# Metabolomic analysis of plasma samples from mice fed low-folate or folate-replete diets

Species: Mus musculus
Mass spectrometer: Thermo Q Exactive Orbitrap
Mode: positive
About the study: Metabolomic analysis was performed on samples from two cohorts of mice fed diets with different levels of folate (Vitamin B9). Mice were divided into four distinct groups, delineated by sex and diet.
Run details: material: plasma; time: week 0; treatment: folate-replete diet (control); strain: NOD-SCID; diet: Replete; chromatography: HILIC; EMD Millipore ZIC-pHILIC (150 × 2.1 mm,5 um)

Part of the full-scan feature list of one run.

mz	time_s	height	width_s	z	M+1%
144.102	330	4.5e7	6	-	-
132.102	330	1.3e7	6	-	-
86.096	332	1.2e7	8	-	-
92.110	332	1.3e6	6	-	-
73.065	335	2.2e6	6	-	-
144.102	337	6.4e7	14	1	8
86.096	339	2.1e7	8	-	-
209.092	341	1.0e6	19	1	13
133.105	342	3.6e6	19	1	6
76.076	343	1.5e6	5	-	-
132.102	344	5.3e7	17	1	0
86.096	344	2.1e7	12	1	5
139.119	345	9.6e6	19	-	-
145.106	348	1.8e6	9	-	-
871.446	349	1.2e6	17	3	144
303.071	350	9.5e5	19	1	18
124.087	351	2.8e6	23	-	-
125.071	353	2.6e6	6	-	-
835.074	353	1.2e6	36	3	155
76.076	355	4.2e6	16	-	-
827.748	356	6.7e6	39	3	131
833.424	356	2.6e6	28	1	55
117.091	356	1.8e6	34	-	-
829.085	356	1.5e6	34	-	-
204.123	357	1.7e8	20	1	10
202.119	357	2.1e6	20	1	11
85.028	357	1.6e6	16	1	5
112.051	357	1.2e6	14	-	-
86.096	360	1.8e7	9	-	-
130.086	360	2.6e6	28	1	7
271.140	362	5.9e6	20	1	12
124.087	364	3.2e6	19	-	-
114.091	364	1.9e6	40	-	-
101.060	364	1.0e6	276	-	-
119.090	365	1.1e7	7	-	-
92.110	365	5.8e6	8	-	-
86.096	366	2.1e7	8	-	-
247.167	366	2.2e6	320	-	-
139.119	367	1.2e7	19	-	-
118.082	367	1.9e6	9	1	6
